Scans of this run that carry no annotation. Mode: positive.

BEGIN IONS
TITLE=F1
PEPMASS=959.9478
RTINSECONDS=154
279.233 17
678.982 15
694.705 13
724.688 17
773.864 15
835.803 14
876.592 21
940.977 17
958.046 15
959.954 100
END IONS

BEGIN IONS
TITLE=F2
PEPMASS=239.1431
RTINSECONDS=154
89.061 100
133.084 21
151.094 30
177.110 68
195.122 19
END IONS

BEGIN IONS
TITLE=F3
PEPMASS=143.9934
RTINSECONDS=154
83.022 68
84.960 100
98.986 36
120.021 59
124.973 67
143.996 52
END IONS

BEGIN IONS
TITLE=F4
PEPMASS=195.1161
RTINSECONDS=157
89.060 22
130.996 13
133.089 18
140.964 25
155.014 13
158.968 25
167.081 16
170.960 13
176.980 100
195.120 94
END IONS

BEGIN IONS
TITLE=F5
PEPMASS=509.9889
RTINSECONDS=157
168.979 32
281.915 37
402.342 32
443.484 25
448.834 31
452.952 28
457.145 25
488.964 25
498.491 45
507.500 100
END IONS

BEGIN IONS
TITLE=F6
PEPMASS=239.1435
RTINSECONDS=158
133.084 100
134.089 46
149.012 35
156.006 38
177.098 28
197.930 52
205.075 34
221.027 33
223.106 53
END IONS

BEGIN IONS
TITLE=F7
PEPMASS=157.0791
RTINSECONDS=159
126.043 11
135.046 3
142.985 14
157.082 100
END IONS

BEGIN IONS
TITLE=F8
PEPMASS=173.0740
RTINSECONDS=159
124.977 13
133.018 10
152.044 11
167.185 2
173.076 100
END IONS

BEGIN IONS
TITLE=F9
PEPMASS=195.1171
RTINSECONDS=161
89.060 39
133.084 69
135.047 27
140.959 23
158.971 17
176.981 100
177.111 25
179.093 18
187.240 22
195.115 81
END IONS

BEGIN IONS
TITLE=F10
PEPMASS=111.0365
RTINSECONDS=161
88.023 42
97.030 100
99.014 53
109.037 79
END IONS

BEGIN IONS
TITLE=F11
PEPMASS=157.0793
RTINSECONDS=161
96.993 5
97.960 11
119.044 8
120.980 15
128.046 8
133.974 12
157.083 100
END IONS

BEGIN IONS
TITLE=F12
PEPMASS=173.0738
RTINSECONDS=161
128.042 8
130.043 12
153.947 8
173.076 100
END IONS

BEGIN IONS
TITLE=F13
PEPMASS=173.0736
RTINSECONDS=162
96.991 15
136.943 17
151.988 9
156.965 13
173.077 100
END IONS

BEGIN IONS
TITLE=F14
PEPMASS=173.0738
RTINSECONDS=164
96.995 9
124.975 10
130.062 7
131.928 9
133.979 9
156.967 10
173.077 100
END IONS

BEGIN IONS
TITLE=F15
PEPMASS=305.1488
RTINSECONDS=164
189.037 64
207.044 34
211.063 89
230.939 18
251.079 71
270.892 100
276.920 78
276.939 78
287.905 72
303.164 64
END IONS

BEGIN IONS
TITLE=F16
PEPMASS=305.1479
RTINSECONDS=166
193.020 53
272.895 69
278.950 25
285.291 100
285.921 76
286.234 51
286.949 57
287.018 53
288.985 44
303.150 55
END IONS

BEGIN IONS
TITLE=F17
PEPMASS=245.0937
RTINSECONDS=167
132.982 13
133.108 3
190.926 9
228.963 9
245.097 100
END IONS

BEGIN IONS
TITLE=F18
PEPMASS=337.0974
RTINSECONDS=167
180.870 15
238.955 18
264.980 22
268.890 28
272.880 28
274.895 21
292.074 12
294.927 15
313.261 22
337.101 100
END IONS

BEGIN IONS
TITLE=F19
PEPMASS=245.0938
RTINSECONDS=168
191.022 73
215.026 100
225.041 66
END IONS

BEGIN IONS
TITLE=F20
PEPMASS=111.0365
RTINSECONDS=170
74.977 100
87.003 86
92.049 53
END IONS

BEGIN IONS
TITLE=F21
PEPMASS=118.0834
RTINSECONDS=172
109.027 18
118.087 100
END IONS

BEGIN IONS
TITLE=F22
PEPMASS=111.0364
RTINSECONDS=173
88.022 55
91.022 25
97.027 100
100.033 33
END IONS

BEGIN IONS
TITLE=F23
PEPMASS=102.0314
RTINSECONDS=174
79.015 59
84.955 24
88.022 100
97.027 39
END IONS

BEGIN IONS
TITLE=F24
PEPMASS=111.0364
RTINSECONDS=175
74.974 9
87.003 74
88.021 42
91.027 25
97.029 100
99.011 22
100.029 40
END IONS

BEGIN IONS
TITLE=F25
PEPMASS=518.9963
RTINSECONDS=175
220.137 27
342.918 48
404.066 26
412.904 28
424.931 25
432.819 26
451.489 39
481.802 26
498.502 100
507.511 50
END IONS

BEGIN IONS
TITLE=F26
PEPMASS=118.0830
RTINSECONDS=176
118.032 9
118.086 100
END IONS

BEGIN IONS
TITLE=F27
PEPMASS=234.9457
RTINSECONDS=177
85.099 20
101.059 46
148.039 20
191.018 22
202.945 33
207.054 100
209.034 33
209.067 25
219.015 24
225.063 51
END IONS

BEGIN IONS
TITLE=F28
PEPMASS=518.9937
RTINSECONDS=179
407.375 30
418.841 29
446.022 28
453.312 38
480.826 42
491.121 35
498.494 100
507.489 50
508.015 40
516.498 37
END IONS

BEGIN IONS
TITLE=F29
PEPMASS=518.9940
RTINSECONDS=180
351.364 50
360.926 42
367.370 33
407.264 37
413.842 53
461.844 36
481.036 35
487.851 40
498.494 37
507.503 100
END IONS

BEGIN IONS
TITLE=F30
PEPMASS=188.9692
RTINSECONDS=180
119.008 81
134.941 68
154.946 57
170.958 100
END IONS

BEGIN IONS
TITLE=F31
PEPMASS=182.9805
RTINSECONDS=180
131.970 14
141.957 17
145.949 16
149.980 19
152.953 18
159.968 100
164.076 17
177.978 40
END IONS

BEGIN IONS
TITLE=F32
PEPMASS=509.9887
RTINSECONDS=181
150.970 17
246.939 19
353.329 26
407.336 18
420.154 21
482.862 17
498.492 21
507.505 100
507.806 18
508.007 21
END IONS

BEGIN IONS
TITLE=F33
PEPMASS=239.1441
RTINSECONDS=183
89.058 49
137.056 25
175.086 27
177.112 23
178.915 21
181.082 18
187.075 24
195.123 23
205.940 31
239.147 100
END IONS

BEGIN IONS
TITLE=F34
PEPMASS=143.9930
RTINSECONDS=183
84.959 35
102.967 34
115.974 57
125.982 48
138.989 100
143.995 81
END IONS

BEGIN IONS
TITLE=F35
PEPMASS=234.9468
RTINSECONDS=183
101.060 22
113.058 19
151.952 24
189.051 30
190.005 26
191.938 24
207.089 9
209.066 14
225.063 23
234.950 100
END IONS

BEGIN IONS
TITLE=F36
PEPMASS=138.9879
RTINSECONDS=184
84.960 93
102.969 63
102.988 10
110.898 4
120.982 100
134.011 21
138.988 41
END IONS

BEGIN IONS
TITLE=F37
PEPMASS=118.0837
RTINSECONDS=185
97.531 10
118.087 100
END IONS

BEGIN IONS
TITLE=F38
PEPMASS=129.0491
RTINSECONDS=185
101.058 21
114.041 15
129.051 100
END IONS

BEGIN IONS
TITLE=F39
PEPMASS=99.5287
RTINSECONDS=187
88.023 100
97.005 14
END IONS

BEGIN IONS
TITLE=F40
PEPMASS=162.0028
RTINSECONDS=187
84.962 31
125.979 15
146.013 4
146.976 16
162.006 100
END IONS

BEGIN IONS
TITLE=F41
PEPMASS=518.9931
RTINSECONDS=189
250.938 27
353.897 26
426.988 32
452.906 40
464.319 28
498.490 66
499.004 32
507.508 100
507.995 31
512.870 47
END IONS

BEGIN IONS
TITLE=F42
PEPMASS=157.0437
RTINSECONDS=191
96.995 7
119.957 7
124.954 4
133.979 35
138.989 10
142.984 22
157.047 100
END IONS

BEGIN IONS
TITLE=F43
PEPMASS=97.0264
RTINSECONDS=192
78.998 100
END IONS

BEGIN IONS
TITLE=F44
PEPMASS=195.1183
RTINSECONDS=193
81.025 17
101.025 16
149.008 14
158.967 26
174.970 15
176.979 54
177.981 15
179.091 18
179.166 19
195.121 100
END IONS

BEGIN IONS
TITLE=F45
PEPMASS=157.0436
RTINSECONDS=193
84.963 8
86.937 16
115.968 18
119.961 11
124.973 23
143.044 5
145.973 12
151.993 14
157.047 100
END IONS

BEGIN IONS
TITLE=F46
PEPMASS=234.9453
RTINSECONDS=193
81.066 8
198.925 22
202.949 22
207.056 100
207.090 13
216.939 9
218.044 22
219.049 19
END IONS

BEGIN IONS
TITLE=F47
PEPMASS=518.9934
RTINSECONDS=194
250.915 33
266.928 36
335.853 28
447.510 35
463.484 40
498.504 46
498.993 56
507.500 100
508.006 34
511.021 42
END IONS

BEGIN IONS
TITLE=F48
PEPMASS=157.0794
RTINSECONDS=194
115.969 100
END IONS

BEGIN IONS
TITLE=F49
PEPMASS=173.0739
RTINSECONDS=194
106.968 10
109.957 8
115.106 2
131.926 12
156.969 9
163.965 9
173.077 100
END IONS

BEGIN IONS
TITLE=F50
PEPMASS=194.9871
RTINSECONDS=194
89.058 20
122.955 15
135.045 12
140.958 12
156.972 12
174.993 10
175.946 14
176.980 27
179.085 13
194.990 100
END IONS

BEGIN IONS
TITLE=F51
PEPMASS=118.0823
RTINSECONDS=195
118.032 18
118.085 100
118.119 11
END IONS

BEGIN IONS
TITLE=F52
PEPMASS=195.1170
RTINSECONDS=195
89.088 19
158.967 75
160.962 18
174.933 27
175.974 17
176.975 100
188.980 18
193.066 18
195.119 42
END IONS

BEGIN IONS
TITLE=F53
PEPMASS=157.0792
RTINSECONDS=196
115.966 48
120.999 100
125.972 80
133.980 83
END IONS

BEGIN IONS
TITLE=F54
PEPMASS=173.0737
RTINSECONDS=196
112.064 12
115.964 33
124.969 11
130.037 42
150.014 35
153.048 100
163.964 42
END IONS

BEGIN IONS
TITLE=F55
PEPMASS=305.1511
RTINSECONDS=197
174.038 57
209.031 51
259.878 56
278.955 22
287.040 100
289.102 32
301.993 45
303.141 72
END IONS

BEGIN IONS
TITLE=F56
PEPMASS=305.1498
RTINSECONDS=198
191.033 50
211.202 51
223.941 100
238.131 62
251.078 46
251.120 48
252.901 45
285.291 51
303.138 93
303.178 90
END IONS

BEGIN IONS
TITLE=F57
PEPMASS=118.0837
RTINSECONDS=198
118.033 8
118.085 100
118.118 7
END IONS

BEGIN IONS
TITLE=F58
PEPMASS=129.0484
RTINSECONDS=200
84.958 42
87.046 11
115.837 17
127.035 45
129.052 100
END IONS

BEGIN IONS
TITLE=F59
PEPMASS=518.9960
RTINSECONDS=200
256.944 20
404.478 21
453.941 23
457.282 23
485.058 21
498.018 24
498.997 21
507.494 100
508.010 32
509.018 22
END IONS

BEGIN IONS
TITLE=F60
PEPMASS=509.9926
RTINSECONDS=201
333.854 13
333.932 13
371.170 13
391.838 12
392.403 12
441.879 15
452.491 11
464.444 12
498.492 85
507.492 100
END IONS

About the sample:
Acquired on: maXis
Method: C18 reverse phase, ESI positive, maXis
Run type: pooled QC
Project: Shiseido skin samples
Tags: skin, beauty products
